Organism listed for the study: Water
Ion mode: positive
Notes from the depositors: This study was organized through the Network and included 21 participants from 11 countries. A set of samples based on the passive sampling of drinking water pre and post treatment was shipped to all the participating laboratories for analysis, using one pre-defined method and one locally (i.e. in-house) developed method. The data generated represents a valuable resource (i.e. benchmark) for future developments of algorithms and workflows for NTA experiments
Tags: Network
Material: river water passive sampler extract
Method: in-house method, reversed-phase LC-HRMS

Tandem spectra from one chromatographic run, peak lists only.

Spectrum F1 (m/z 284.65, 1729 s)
60.0785 <60>, 81.0672 <64>, 93.0686 <65>, 95.0839 <75>, 105.0691 <88>, 109.0975 <100>, 119.0821 <79>, 119.0866 <66>, 121.0990 <80>, 129.0663 <73>, 131.0838 <72>, 135.1150 <64>, 143.0834 <61>, 145.0989 <72>, 157.0988 <96>, 169.1004 <60>, 171.1127 <78>, 171.1182 <75>, 195.1106 <67>, 197.1297 <60>, 225.1620 <65>, 281.1868 <65>

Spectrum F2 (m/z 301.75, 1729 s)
81.0672 <55>, 95.0853 <54>, 105.0691 <52>, 109.1004 <57>, 119.0836 <57>, 121.0974 <45>, 131.0854 <69>, 133.0991 <49>, 143.0834 <59>, 145.1023 <68>, 157.0970 <74>, 159.1165 <47>, 195.0635 <52>, 195.0674 <74>, 195.0714 <61>, 199.1434 <44>, 209.1297 <45>, 297.1783 <49>, 297.1856 <46>, 298.3412 <100>, 298.3509 <67>, 299.2002 <58>

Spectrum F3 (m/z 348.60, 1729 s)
95.0825 <58>, 95.0853 <50>, 105.0691 <48>, 107.0804 <54>, 107.0833 <74>, 109.1004 <67>, 119.0821 <100>, 131.0822 <48>, 133.0991 <52>, 133.1023 <57>, 143.0834 <53>, 145.0989 <69>, 145.1023 <57>, 157.0988 <59>, 159.1129 <68>, 165.0448 <50>, 171.1145 <53>, 179.0573 <48>, 331.1955 <52>, 335.1726 <59>, 335.1778 <64>, 335.1855 <52>

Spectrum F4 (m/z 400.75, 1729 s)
105.0691 <75>, 107.0847 <95>, 119.0805 <54>, 119.0836 <63>, 121.0974 <84>, 123.1126 <72>, 133.0991 <100>, 145.0989 <71>, 147.1131 <58>, 157.0970 <75>, 159.1129 <69>, 159.1165 <69>, 173.1295 <73>, 185.1307 <54>, 187.1456 <59>, 194.0785 <61>, 323.1081 <59>, 375.1961 <56>, 379.2234 <55>, 381.2738 <60>, 385.2315 <72>, 399.2499 <64>

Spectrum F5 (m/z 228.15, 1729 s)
55.0532 <48>, 67.0525 <46>, 81.0685 <52>, 91.0535 <64>, 93.0687 <48>, 95.0839 <48>, 105.0677 <100>, 107.0833 <57>, 117.0684 <45>, 119.0836 <99>, 121.0990 <38>, 129.0680 <43>, 131.0838 <53>, 133.0991 <47>, 143.0834 <55>, 145.0989 <67>, 155.0835 <38>, 157.0971 <39>, 157.1006 <43>, 159.1147 <49>, 169.0986 <45>, 171.1146 <40>

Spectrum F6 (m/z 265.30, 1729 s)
55.0532 <59>, 57.0682 <59>, 95.0826 <68>, 105.0692 <73>, 119.0836 <77>, 131.0854 <72>, 133.0991 <61>, 143.0817 <57>, 145.0972 <68>, 145.1006 <79>, 152.9926 <60>, 157.0988 <85>, 159.1130 <66>, 169.0968 <59>, 185.0066 <91>, 185.0104 <100>, 195.0969 <95>, 195.1028 <85>, 210.0403 <75>, 210.0464 <79>, 211.0364 <95>, 211.1302 <62>

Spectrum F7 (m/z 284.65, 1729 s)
55.0521 <64>, 57.0682 <55>, 69.0689 <54>, 95.0867 <61>, 105.0692 <78>, 107.0819 <60>, 119.0851 <82>, 121.1005 <52>, 131.0838 <53>, 133.1007 <80>, 143.0851 <52>, 145.0972 <62>, 145.1023 <58>, 147.1149 <52>, 157.0988 <100>, 159.1147 <60>, 169.1022 <51>, 183.1153 <67>, 185.1326 <58>, 197.1298 <57>, 225.1621 <72>, 281.1869 <59>

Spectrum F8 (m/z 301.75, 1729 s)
95.0812 <50>, 95.0839 <53>, 105.0663 <58>, 107.0862 <42>, 109.0990 <45>, 119.0851 <58>, 121.1005 <49>, 131.0822 <53>, 131.0870 <48>, 145.0989 <69>, 157.0988 <45>, 159.1112 <48>, 159.1165 <58>, 185.1288 <42>, 195.0596 <43>, 195.0655 <59>, 209.1298 <44>, 298.3364 <42>, 298.3437 <100>, 298.3485 <83>, 299.1978 <63>, 299.2027 <47>

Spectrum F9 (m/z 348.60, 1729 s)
57.0692 <61>, 95.0812 <58>, 95.0839 <68>, 105.0677 <70>, 107.0833 <100>, 109.0990 <80>, 119.0836 <74>, 121.1005 <74>, 133.0991 <74>, 147.1149 <72>, 157.1006 <64>, 159.1130 <61>, 159.1165 <65>, 165.0448 <54>, 173.1295 <59>, 179.0611 <65>, 185.0085 <63>, 213.0419 <79>, 335.1830 <58>, 339.1942 <61>, 341.2010 <56>, 343.2267 <55>

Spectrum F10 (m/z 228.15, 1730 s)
55.0521 <62>, 79.0536 <46>, 81.0685 <51>, 91.0535 <56>, 93.0687 <64>, 95.0839 <48>, 105.0677 <100>, 107.0833 <52>, 119.0836 <93>, 129.0648 <44>, 129.0680 <51>, 131.0838 <55>, 133.0991 <72>, 143.0800 <46>, 143.0834 <54>, 145.0972 <62>, 155.0835 <43>, 157.0988 <52>, 159.1147 <45>, 169.0968 <46>, 169.1004 <52>, 171.1164 <51>

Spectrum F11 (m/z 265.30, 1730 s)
69.0689 <68>, 81.0723 <53>, 95.0839 <67>, 105.0677 <82>, 107.0848 <58>, 109.0990 <60>, 119.0821 <100>, 119.0867 <52>, 124.0068 <61>, 131.0822 <64>, 133.0991 <68>, 145.0989 <70>, 157.0988 <68>, 171.1164 <52>, 185.0066 <71>, 185.0104 <59>, 195.0969 <66>, 195.1008 <64>, 210.0423 <69>, 211.0385 <63>, 211.1302 <90>, 211.1364 <60>

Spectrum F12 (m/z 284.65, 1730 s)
81.0672 <60>, 81.0697 <61>, 105.0692 <77>, 107.0848 <88>, 109.1004 <53>, 119.0821 <62>, 119.0851 <55>, 133.0975 <47>, 143.0800 <64>, 143.0834 <47>, 145.0989 <63>, 145.1023 <62>, 157.0971 <65>, 157.1006 <59>, 169.0986 <64>, 169.1041 <53>, 171.1127 <64>, 173.1295 <62>, 183.1134 <46>, 225.1621 <100>, 281.1845 <58>, 281.1892 <45>

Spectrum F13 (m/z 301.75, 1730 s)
57.0692 <44>, 81.0672 <46>, 95.0839 <51>, 105.0706 <63>, 107.0848 <46>, 109.0990 <44>, 119.0821 <61>, 119.0851 <55>, 121.0990 <52>, 131.0838 <65>, 133.0991 <50>, 143.0817 <47>, 145.0955 <48>, 145.1006 <55>, 157.0971 <48>, 157.1006 <55>, 159.1147 <52>, 171.1164 <46>, 195.0694 <83>, 298.3437 <100>, 299.1978 <62>, 299.2027 <75>

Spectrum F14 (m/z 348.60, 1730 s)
81.0685 <67>, 95.0839 <64>, 105.0677 <70>, 107.0848 <79>, 109.0990 <100>, 119.0821 <86>, 121.0975 <78>, 121.1005 <72>, 133.0975 <73>, 145.1006 <89>, 147.0808 <60>, 157.0988 <67>, 159.1130 <83>, 159.1165 <64>, 165.0448 <59>, 165.0484 <58>, 171.1164 <79>, 173.1295 <73>, 175.1080 <61>, 213.0439 <60>, 335.1753 <77>, 343.2216 <58>

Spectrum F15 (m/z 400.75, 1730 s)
95.0826 <58>, 107.0833 <75>, 109.1004 <94>, 119.0836 <100>, 121.0975 <81>, 133.0991 <73>, 145.0989 <64>, 147.1166 <59>, 157.0971 <65>, 157.1006 <63>, 159.1165 <56>, 173.1314 <65>, 183.1153 <59>, 323.1056 <87>, 323.1107 <89>, 323.1157 <69>, 371.2284 <58>, 377.2058 <61>, 377.2276 <56>, 381.2794 <67>, 393.2751 <60>, 395.2961 <57>

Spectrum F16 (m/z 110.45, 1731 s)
51.0225 <18>, 53.0375 <12>, 55.0531 <86>, 55.9326 <16>, 57.9336 <100>, 58.0640 <28>, 59.9295 <30>, 62.9276 <30>, 65.0365 <11>, 67.0524 <17>, 69.0326 <17>, 71.9283 <29>, 72.9355 <30>, 77.0381 <78>, 79.0523 <39>, 83.0484 <16>, 91.0534 <44>, 93.0685 <23>, 95.0838 <16>, 97.0639 <14>, 103.0526 <12>, 105.0676 <31>

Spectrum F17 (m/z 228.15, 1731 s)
55.0531 <61>, 67.0524 <50>, 69.0688 <50>, 81.0684 <69>, 91.0521 <54>, 93.0685 <56>, 105.0690 <100>, 107.0846 <51>, 119.0819 <85>, 119.0865 <67>, 121.1004 <60>, 129.0678 <53>, 131.0837 <60>, 133.0989 <60>, 143.0816 <63>, 143.0849 <67>, 145.1004 <55>, 155.0851 <46>, 157.0986 <60>, 159.1145 <49>, 169.1002 <54>, 219.1730 <51>

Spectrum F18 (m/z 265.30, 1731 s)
55.0542 <56>, 69.0676 <61>, 105.0676 <60>, 119.0835 <68>, 121.1004 <53>, 131.0820 <61>, 133.0973 <60>, 143.0866 <59>, 145.0987 <56>, 152.9924 <51>, 157.0969 <51>, 159.1128 <63>, 169.0984 <55>, 185.0083 <100>, 195.0947 <60>, 195.0986 <87>, 195.1025 <68>, 210.0441 <62>, 211.0361 <54>, 211.1300 <68>, 211.1361 <57>, 256.2961 <65>

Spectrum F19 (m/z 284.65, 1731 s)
60.0784 <69>, 95.0865 <65>, 105.0661 <72>, 105.0705 <61>, 107.0846 <57>, 119.0819 <75>, 131.0837 <67>, 143.0816 <85>, 143.0849 <65>, 145.0954 <58>, 145.1021 <66>, 155.0833 <60>, 157.0969 <70>, 159.1145 <81>, 159.1181 <63>, 169.0984 <78>, 171.1125 <88>, 183.1093 <58>, 183.1150 <91>, 207.1143 <71>, 225.1618 <100>, 281.1889 <69>

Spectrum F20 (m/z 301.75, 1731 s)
95.0824 <45>, 105.0676 <66>, 119.0835 <59>, 119.0865 <57>, 121.0973 <50>, 129.0646 <45>, 131.0820 <54>, 133.1005 <45>, 145.0970 <64>, 145.1004 <64>, 157.0969 <49>, 161.1309 <46>, 171.1143 <46>, 173.1330 <50>, 195.0633 <60>, 195.0692 <51>, 199.1472 <45>, 298.3433 <100>, 298.3481 <84>, 299.1975 <56>, 299.2072 <44>, 299.2120 <45>

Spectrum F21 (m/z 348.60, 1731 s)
95.0838 <78>, 105.0661 <66>, 105.0719 <68>, 107.0817 <94>, 107.0846 <77>, 109.0974 <74>, 109.1018 <88>, 119.0835 <100>, 121.0989 <91>, 123.1156 <68>, 133.0973 <75>, 135.1149 <65>, 147.1130 <81>, 157.0969 <81>, 157.1004 <81>, 165.0428 <91>, 165.0464 <92>, 171.1143 <65>, 187.1128 <70>, 213.0375 <67>, 335.1928 <78>, 341.2058 <80>

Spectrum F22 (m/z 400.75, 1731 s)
95.0852 <41>, 107.0817 <46>, 109.0988 <59>, 109.1018 <39>, 119.0835 <69>, 121.0973 <52>, 121.1004 <46>, 133.0989 <58>, 133.1022 <44>, 137.0950 <42>, 143.0832 <48>, 145.0970 <41>, 145.1004 <57>, 147.1147 <41>, 149.1274 <43>, 157.0969 <45>, 159.1145 <60>, 173.1275 <54>, 187.1435 <42>, 323.1027 <75>, 323.1077 <100>, 381.2405 <49>

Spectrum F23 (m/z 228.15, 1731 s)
55.0531 <55>, 79.0523 <51>, 81.0671 <49>, 91.0534 <49>, 93.0685 <55>, 105.0676 <98>, 107.0832 <48>, 119.0835 <100>, 121.1004 <44>, 129.0678 <43>, 131.0820 <63>, 131.0853 <52>, 133.0989 <59>, 142.0741 <43>, 143.0832 <70>, 145.0987 <66>, 155.0833 <46>, 157.0986 <59>, 159.1110 <43>, 159.1145 <43>, 169.0984 <67>, 219.1730 <54>

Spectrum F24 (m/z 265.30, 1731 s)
55.0521 <50>, 69.0688 <68>, 105.0676 <63>, 105.0705 <51>, 119.0850 <71>, 131.0853 <67>, 133.0973 <54>, 143.0816 <59>, 143.0866 <52>, 145.0970 <64>, 145.1021 <62>, 155.0798 <50>, 157.0986 <66>, 159.1145 <54>, 185.0083 <72>, 195.0947 <49>, 195.0986 <72>, 195.1045 <53>, 201.0875 <58>, 211.1320 <100>, 211.1361 <65>, 256.2983 <58>

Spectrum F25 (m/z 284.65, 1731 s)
60.0795 <56>, 81.0684 <54>, 107.0817 <54>, 119.0835 <65>, 131.0837 <52>, 133.0973 <60>, 143.0816 <59>, 143.0849 <52>, 145.0987 <63>, 155.0851 <63>, 157.0969 <71>, 157.1004 <86>, 159.1163 <66>, 169.1002 <77>, 171.1125 <63>, 183.1093 <53>, 183.1131 <87>, 183.1188 <54>, 223.1440 <52>, 225.1597 <100>, 225.1639 <98>, 281.1936 <68>

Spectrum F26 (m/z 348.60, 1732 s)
55.0531 <36>, 95.0838 <45>, 105.0661 <48>, 105.0690 <37>, 107.0861 <46>, 109.0988 <49>, 119.0804 <59>, 119.0850 <48>, 121.0973 <49>, 121.1004 <62>, 133.0957 <41>, 133.1005 <42>, 135.0773 <39>, 145.0987 <45>, 147.1130 <38>, 147.1181 <37>, 159.1128 <39>, 165.0446 <100>, 165.0482 <87>, 165.0536 <40>, 185.1267 <42>, 335.2006 <44>

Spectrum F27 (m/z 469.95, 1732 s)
133.0989 <22>, 343.1795 <36>, 343.1873 <23>, 437.2976 <21>, 439.2491 <20>, 441.2315 <20>, 441.2610 <24>, 445.2601 <22>, 445.3016 <34>, 445.3134 <28>, 451.2434 <21>, 453.2556 <20>, 459.2862 <21>, 465.2839 <25>, 465.2899 <49>, 465.2990 <100>, 465.3051 <89>, 466.3050 <29>, 466.3141 <21>, 466.3202 <27>, 467.3120 <20>, 467.3181 <25>

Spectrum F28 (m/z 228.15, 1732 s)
55.0532 <40>, 81.0684 <46>, 91.0522 <54>, 93.0686 <47>, 105.0662 <89>, 105.0691 <100>, 119.0836 <91>, 121.0990 <43>, 128.0603 <46>, 129.0679 <50>, 131.0838 <68>, 133.0990 <54>, 143.0817 <86>, 145.0972 <54>, 145.1005 <52>, 155.0817 <40>, 157.0988 <64>, 157.1023 <44>, 159.1147 <55>, 169.0985 <57>, 183.1152 <48>, 219.1711 <54>

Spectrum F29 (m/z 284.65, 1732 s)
105.0691 <66>, 107.0833 <45>, 109.1004 <46>, 119.0820 <56>, 119.0851 <56>, 121.0990 <48>, 131.0806 <56>, 143.0833 <75>, 145.1005 <60>, 155.0817 <56>, 157.0988 <62>, 169.1004 <73>, 171.1090 <54>, 171.1145 <83>, 183.1133 <76>, 185.1287 <50>, 223.1463 <51>, 225.1599 <100>, 225.1683 <60>, 249.1590 <53>, 281.1915 <51>, 281.1962 <46>

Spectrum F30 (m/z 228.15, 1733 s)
55.0532 <53>, 79.0523 <46>, 81.0684 <53>, 91.0535 <73>, 93.0686 <58>, 105.0691 <100>, 107.0833 <58>, 119.0820 <70>, 119.0851 <91>, 121.0990 <47>, 128.0619 <42>, 129.0663 <53>, 131.0854 <61>, 133.0990 <55>, 143.0833 <77>, 145.0972 <69>, 155.0817 <51>, 157.0988 <67>, 159.1147 <52>, 169.0985 <65>, 219.1691 <44>, 219.1732 <52>

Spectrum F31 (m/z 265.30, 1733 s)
81.0684 <62>, 95.0839 <62>, 105.0691 <84>, 107.0847 <63>, 109.0989 <63>, 119.0836 <100>, 129.0679 <75>, 131.0822 <67>, 133.0990 <76>, 133.1023 <64>, 143.0800 <70>, 143.0850 <60>, 145.0972 <75>, 145.1005 <62>, 155.0817 <61>, 157.0988 <84>, 159.1182 <57>, 169.0967 <62>, 171.1108 <61>, 185.1306 <62>, 195.1007 <73>, 211.1342 <77>

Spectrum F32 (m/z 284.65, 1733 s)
105.0691 <53>, 107.0818 <66>, 119.0836 <63>, 131.0822 <51>, 143.0817 <61>, 143.0850 <54>, 145.0988 <67>, 155.0834 <51>, 157.0970 <87>, 157.1040 <53>, 159.1129 <64>, 169.0985 <80>, 169.1022 <58>, 171.1127 <63>, 183.1152 <60>, 185.1287 <55>, 197.1277 <56>, 223.1463 <52>, 225.1577 <53>, 225.1620 <100>, 249.1612 <54>, 281.1915 <46>

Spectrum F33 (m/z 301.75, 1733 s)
95.0852 <32>, 105.0662 <49>, 107.0847 <33>, 119.0851 <41>, 121.0974 <33>, 121.1036 <32>, 123.1157 <32>, 131.0822 <42>, 133.0958 <33>, 135.1150 <46>, 143.0817 <33>, 143.0867 <36>, 145.0955 <44>, 145.1022 <40>, 159.1129 <49>, 183.1152 <32>, 197.1316 <35>, 199.1473 <32>, 297.1855 <39>, 298.3484 <100>, 299.1953 <39>, 299.2001 <49>

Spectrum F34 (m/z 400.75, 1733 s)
81.0710 <69>, 95.0839 <60>, 109.1004 <91>, 119.0836 <100>, 121.0959 <66>, 121.0990 <81>, 133.0958 <56>, 133.1006 <82>, 145.0972 <72>, 147.1148 <56>, 159.1165 <59>, 161.1292 <70>, 171.1145 <67>, 173.0944 <57>, 173.1276 <61>, 197.1297 <65>, 381.2271 <57>, 381.2381 <71>, 381.2463 <87>, 385.2397 <61>, 387.2207 <63>, 397.2382 <58>

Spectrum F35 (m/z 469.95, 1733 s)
133.0990 <17>, 173.1313 <21>, 343.1824 <36>, 343.1876 <26>, 343.1928 <16>, 443.2395 <16>, 443.2749 <19>, 443.2808 <20>, 445.3079 <23>, 449.3014 <17>, 451.2736 <19>, 455.2548 <17>, 457.2219 <16>, 461.2503 <16>, 465.3055 <100>, 465.3146 <68>, 466.2993 <26>, 466.3054 <30>, 466.3145 <27>, 467.2790 <22>, 467.2972 <19>, 467.3154 <17>

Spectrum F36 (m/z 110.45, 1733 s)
51.0215 <7>, 55.0532 <21>, 55.9338 <12>, 57.9337 <100>, 58.0641 <22>, 59.0719 <8>, 59.9296 <32>, 62.9277 <28>, 64.9268 <6>, 65.0377 <6>, 67.0514 <5>, 67.0537 <6>, 71.9272 <26>, 72.9357 <24>, 77.0371 <20>, 79.0524 <11>, 81.9367 <5>, 89.9371 <6>, 91.0523 <14>, 93.0674 <6>, 98.9599 <7>, 105.0678 <7>

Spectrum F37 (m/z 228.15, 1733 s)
55.0522 <61>, 67.0537 <56>, 79.0524 <64>, 81.0685 <86>, 91.0536 <70>, 93.0687 <72>, 95.0840 <58>, 105.0663 <100>, 107.0834 <61>, 117.0685 <47>, 119.0837 <94>, 129.0681 <56>, 131.0839 <70>, 133.0975 <63>, 141.0687 <51>, 143.0835 <76>, 145.1007 <67>, 155.0836 <46>, 157.0989 <54>, 159.1148 <59>, 169.0987 <62>, 171.1128 <50>

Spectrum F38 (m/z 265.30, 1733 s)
55.0543 <73>, 69.0689 <60>, 81.0672 <65>, 95.0812 <68>, 95.0853 <61>, 105.0692 <87>, 109.1005 <57>, 119.0821 <73>, 129.0696 <64>, 133.0959 <75>, 133.0992 <62>, 143.0852 <74>, 145.0990 <100>, 155.0818 <60>, 155.0853 <54>, 157.0972 <83>, 157.1024 <74>, 159.1148 <91>, 169.0987 <52>, 171.1128 <55>, 211.1324 <53>, 256.3010 <59>

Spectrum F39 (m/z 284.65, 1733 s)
81.0685 <56>, 105.0663 <66>, 107.0848 <55>, 109.0990 <71>, 119.0806 <61>, 119.0837 <68>, 143.0801 <55>, 143.0835 <54>, 145.1007 <84>, 155.0836 <67>, 157.0989 <88>, 169.0987 <77>, 169.1042 <53>, 171.1128 <86>, 183.1135 <62>, 183.1173 <57>, 185.1308 <54>, 211.1446 <52>, 225.1580 <84>, 225.1643 <100>, 225.1685 <62>, 249.1637 <74>

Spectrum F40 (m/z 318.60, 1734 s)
55.0522 <43>, 81.0698 <38>, 93.0701 <38>, 105.0678 <44>, 109.0976 <39>, 109.1020 <37>, 119.0837 <42>, 121.0975 <51>, 133.0992 <52>, 145.0956 <42>, 145.1007 <41>, 157.0972 <43>, 159.1131 <37>, 171.0761 <39>, 187.1074 <100>, 197.1318 <38>, 199.1079 <39>, 312.3557 <66>, 312.3606 <66>, 313.1899 <42>, 315.1906 <51>, 315.1956 <54>

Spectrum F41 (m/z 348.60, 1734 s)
69.0677 <5>, 69.0701 <4>, 105.0663 <4>, 107.0819 <4>, 119.0821 <4>, 119.0852 <5>, 121.0991 <4>, 133.0992 <4>, 145.0956 <4>, 157.0972 <4>, 165.0467 <100>, 166.0474 <8>, 167.0421 <5>, 205.0389 <8>, 205.0429 <5>, 303.1547 <4>, 335.1600 <4>, 335.1754 <15>, 335.1806 <15>, 345.2299 <4>, 345.2352 <4>, 345.2404 <4>

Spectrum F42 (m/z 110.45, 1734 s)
51.0225 <6>, 55.0522 <10>, 55.9327 <12>, 57.9337 <100>, 58.0641 <21>, 59.0719 <7>, 59.9296 <31>, 62.9277 <24>, 64.9245 <4>, 64.9268 <5>, 67.0525 <5>, 67.9337 <4>, 71.9284 <23>, 72.9357 <23>, 77.0371 <14>, 79.0524 <7>, 79.0549 <5>, 81.9367 <5>, 89.9384 <7>, 91.0536 <11>, 98.9599 <7>, 105.0678 <6>

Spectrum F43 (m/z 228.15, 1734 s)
55.0532 <55>, 67.0537 <51>, 79.0524 <54>, 81.0672 <63>, 91.0536 <68>, 93.0674 <57>, 93.0701 <52>, 105.0692 <100>, 107.0848 <51>, 119.0837 <85>, 129.0696 <42>, 131.0823 <61>, 133.0992 <66>, 141.0671 <42>, 143.0852 <63>, 145.0956 <43>, 145.0990 <59>, 155.0818 <47>, 157.0989 <42>, 159.1131 <49>, 159.1166 <51>, 169.0987 <57>

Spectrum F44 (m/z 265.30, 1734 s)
55.0532 <56>, 57.0693 <67>, 67.0525 <56>, 81.0698 <68>, 95.0812 <53>, 95.0840 <54>, 105.0663 <74>, 105.0707 <62>, 107.0819 <64>, 109.0990 <67>, 119.0821 <76>, 131.0855 <61>, 133.1024 <57>, 143.0835 <100>, 143.0869 <59>, 145.0990 <62>, 157.0989 <85>, 157.1024 <72>, 169.0987 <70>, 171.1147 <66>, 183.1135 <55>, 256.2965 <54>

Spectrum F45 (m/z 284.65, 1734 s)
105.0663 <78>, 107.0834 <65>, 119.0837 <98>, 133.0959 <73>, 133.0992 <77>, 143.0835 <65>, 145.0990 <78>, 145.1024 <75>, 147.1150 <62>, 155.0801 <64>, 155.0853 <75>, 157.0989 <100>, 157.1024 <80>, 159.1131 <63>, 169.0987 <81>, 171.1147 <87>, 171.1183 <85>, 183.1135 <97>, 185.1289 <71>, 225.1622 <99>, 249.1637 <74>, 281.1894 <69>

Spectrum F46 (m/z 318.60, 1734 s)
55.0532 <77>, 81.0685 <80>, 95.0840 <70>, 107.0834 <64>, 109.0990 <67>, 117.0655 <53>, 119.0806 <73>, 121.1006 <58>, 131.0823 <60>, 133.0975 <73>, 133.1008 <55>, 145.0973 <64>, 145.1007 <54>, 157.0989 <63>, 159.1148 <70>, 169.0987 <58>, 173.1315 <52>, 187.1093 <92>, 312.3581 <100>, 312.3656 <71>, 313.2222 <52>, 315.1931 <57>

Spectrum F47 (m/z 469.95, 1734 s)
109.0990 <30>, 123.1174 <32>, 343.1853 <39>, 435.2809 <35>, 437.2896 <27>, 437.2954 <43>, 437.3042 <33>, 439.2764 <27>, 439.2852 <27>, 439.3146 <30>, 443.2399 <29>, 445.3083 <33>, 447.2806 <27>, 451.2561 <27>, 451.2800 <27>, 465.2878 <32>, 465.2999 <100>, 465.3059 <98>, 466.3058 <28>, 466.3119 <30>, 467.2704 <33>, 467.3068 <30>

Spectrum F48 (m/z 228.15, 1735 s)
55.0532 <51>, 67.0525 <59>, 79.0524 <67>, 81.0685 <69>, 91.0509 <67>, 93.0687 <69>, 95.0839 <52>, 105.0677 <100>, 107.0848 <60>, 119.0852 <94>, 121.0990 <50>, 129.0664 <50>, 131.0806 <54>, 131.0854 <63>, 133.1007 <50>, 143.0801 <53>, 143.0834 <56>, 145.0972 <56>, 145.1006 <50>, 155.0835 <51>, 169.0986 <49>, 219.1733 <46>

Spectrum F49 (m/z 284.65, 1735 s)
81.0685 <54>, 95.0826 <51>, 105.0663 <76>, 107.0833 <69>, 119.0836 <59>, 121.0990 <86>, 131.0806 <56>, 135.1151 <50>, 143.0834 <66>, 145.0989 <100>, 155.0818 <54>, 157.0953 <84>, 157.0988 <51>, 157.1024 <69>, 159.1165 <53>, 169.0968 <67>, 171.1164 <81>, 183.1115 <60>, 197.1258 <54>, 199.1435 <57>, 223.1422 <53>, 225.1600 <73>

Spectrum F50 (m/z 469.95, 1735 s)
123.1142 <29>, 437.3011 <39>, 439.2821 <29>, 441.2675 <30>, 443.2397 <31>, 443.2574 <29>, 449.3017 <29>, 453.2413 <32>, 453.2892 <31>, 453.3400 <33>, 455.2670 <40>, 457.2642 <28>, 459.2898 <30>, 459.2958 <33>, 459.3019 <37>, 465.2906 <46>, 465.3058 <100>, 465.3118 <78>, 465.3239 <30>, 466.3056 <29>, 467.3127 <29>, 467.3218 <32>

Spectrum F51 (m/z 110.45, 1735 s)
51.0225 <4>, 55.0532 <6>, 55.9327 <11>, 57.9337 <100>, 58.0641 <21>, 59.0719 <9>, 59.9295 <28>, 61.9272 <4>, 62.9277 <25>, 64.9257 <6>, 65.0377 <5>, 67.0525 <4>, 67.9325 <4>, 71.9284 <22>, 72.9356 <19>, 77.0370 <9>, 79.0511 <4>, 79.0536 <5>, 81.9354 <5>, 89.9384 <6>, 91.0536 <8>, 98.9598 <7>

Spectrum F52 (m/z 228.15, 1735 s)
55.0532 <71>, 67.0525 <66>, 79.0536 <75>, 81.0685 <74>, 91.0522 <90>, 93.0673 <69>, 95.0839 <60>, 105.0677 <100>, 107.0819 <59>, 107.0848 <61>, 119.0836 <90>, 121.0975 <55>, 121.1006 <57>, 129.0680 <52>, 131.0822 <72>, 133.0991 <59>, 143.0834 <72>, 145.0972 <71>, 155.0853 <52>, 157.0953 <52>, 157.0988 <64>, 169.0968 <56>

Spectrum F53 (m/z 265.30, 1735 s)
55.0532 <59>, 57.0692 <53>, 81.0685 <61>, 105.0663 <83>, 105.0692 <73>, 107.0833 <55>, 109.1005 <71>, 119.0836 <100>, 131.0822 <55>, 133.0991 <78>, 143.0818 <65>, 145.0989 <66>, 145.1023 <55>, 155.0818 <53>, 157.0918 <55>, 157.0988 <66>, 159.1130 <53>, 159.1165 <63>, 169.0986 <54>, 171.1164 <73>, 197.1258 <52>, 197.1298 <51>

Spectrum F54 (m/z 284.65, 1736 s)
81.0672 <65>, 81.0697 <58>, 105.0663 <80>, 105.0692 <63>, 105.0721 <58>, 107.0819 <99>, 119.0821 <76>, 131.0806 <68>, 131.0838 <64>, 133.0975 <80>, 133.1023 <55>, 143.0801 <53>, 143.0851 <55>, 145.0972 <66>, 145.1006 <65>, 157.0971 <68>, 159.1112 <100>, 169.0986 <61>, 171.1164 <83>, 185.1308 <53>, 225.1621 <81>, 281.1893 <61>

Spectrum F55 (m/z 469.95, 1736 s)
107.0848 <43>, 109.1005 <51>, 133.0845 <43>, 173.1333 <41>, 435.2719 <46>, 435.2953 <40>, 437.2747 <76>, 437.3011 <57>, 439.3174 <53>, 441.2764 <40>, 443.2279 <40>, 443.2427 <45>, 445.3081 <43>, 449.2749 <44>, 453.2862 <41>, 459.2778 <46>, 459.2868 <41>, 463.2669 <40>, 465.2997 <79>, 465.3058 <100>, 465.3179 <48>, 467.2641 <41>

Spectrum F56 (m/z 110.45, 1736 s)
55.0532 <4>, 55.9338 <11>, 57.9337 <100>, 58.0641 <23>, 59.0719 <8>, 59.9296 <33>, 61.9261 <4>, 62.9277 <27>, 64.9268 <6>, 65.0366 <4>, 67.9337 <4>, 71.9272 <22>, 72.9356 <22>, 77.0370 <9>, 77.0395 <6>, 79.0536 <4>, 81.9367 <4>, 83.9350 <4>, 89.9371 <7>, 91.0522 <7>, 98.9598 <7>, 103.9540 <4>

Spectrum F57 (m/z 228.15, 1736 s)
55.0532 <66>, 67.0525 <53>, 79.0524 <71>, 81.0660 <45>, 81.0685 <58>, 91.0522 <71>, 93.0687 <62>, 95.0853 <57>, 105.0692 <100>, 107.0833 <63>, 117.0685 <49>, 119.0836 <84>, 121.0990 <59>, 129.0680 <58>, 131.0823 <72>, 133.0975 <48>, 141.0687 <46>, 143.0818 <53>, 143.0851 <53>, 145.0990 <70>, 155.0801 <45>, 169.0987 <64>

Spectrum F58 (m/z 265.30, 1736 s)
79.0524 <44>, 81.0685 <64>, 95.0826 <44>, 105.0677 <100>, 107.0833 <48>, 109.0990 <58>, 119.0821 <68>, 119.0852 <67>, 131.0839 <72>, 133.0991 <61>, 143.0801 <46>, 143.0835 <57>, 143.0868 <55>, 145.0990 <63>, 145.1023 <55>, 147.1132 <45>, 157.0971 <54>, 157.1024 <43>, 159.1113 <52>, 159.1166 <47>, 171.1146 <50>, 197.1298 <44>

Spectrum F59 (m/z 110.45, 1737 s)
55.0522 <4>, 55.9327 <12>, 57.9337 <100>, 58.0641 <19>, 59.0719 <10>, 59.9296 <29>, 62.9277 <23>, 64.9257 <5>, 65.0366 <5>, 67.9325 <4>, 71.9284 <26>, 72.9356 <25>, 77.0358 <10>, 77.0383 <10>, 79.0511 <4>, 79.0536 <5>, 81.9341 <4>, 81.9367 <4>, 83.9350 <4>, 89.9384 <6>, 91.0522 <9>, 98.9598 <7>

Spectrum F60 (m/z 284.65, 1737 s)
55.0532 <70>, 81.0672 <63>, 95.0853 <65>, 105.0677 <100>, 107.0833 <71>, 109.0990 <68>, 119.0821 <85>, 121.0975 <83>, 133.0991 <80>, 143.0818 <71>, 145.0990 <70>, 157.0989 <73>, 157.1024 <62>, 159.1166 <59>, 169.0968 <68>, 169.1005 <73>, 171.1128 <81>, 171.1165 <60>, 173.1314 <67>, 183.1153 <82>, 197.1279 <65>, 225.1621 <60>

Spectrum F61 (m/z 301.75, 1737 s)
81.0685 <49>, 105.0663 <75>, 107.0819 <57>, 107.0848 <43>, 119.0821 <49>, 131.0839 <54>, 133.0975 <63>, 145.0973 <75>, 157.0989 <47>, 159.1130 <60>, 169.0987 <71>, 171.1128 <73>, 181.0996 <44>, 183.1115 <50>, 195.1185 <51>, 197.1298 <43>, 205.0408 <42>, 297.1809 <56>, 298.3438 <100>, 298.3510 <83>, 299.2004 <48>, 299.2052 <47>

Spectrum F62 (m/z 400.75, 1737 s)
95.0839 <71>, 107.0848 <100>, 109.0990 <86>, 119.0836 <77>, 121.0975 <67>, 121.1006 <57>, 123.0784 <52>, 133.0991 <78>, 135.1183 <76>, 147.1132 <61>, 157.1006 <75>, 159.1130 <77>, 159.1166 <71>, 171.1146 <53>, 197.1318 <82>, 199.1435 <55>, 311.2945 <86>, 379.2564 <55>, 383.2558 <54>, 391.2287 <52>, 393.2473 <52>, 397.2721 <63>

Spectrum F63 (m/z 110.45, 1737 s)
51.0235 <4>, 55.0522 <4>, 55.9338 <11>, 57.9337 <100>, 58.0641 <20>, 59.0708 <8>, 59.0730 <7>, 59.9295 <32>, 62.9277 <26>, 64.9257 <5>, 65.0377 <4>, 71.9284 <27>, 72.9356 <26>, 77.0370 <13>, 79.0536 <6>, 81.9341 <4>, 81.9367 <4>, 83.9362 <4>, 89.9384 <6>, 91.0522 <8>, 98.9598 <8>, 105.0677 <4>
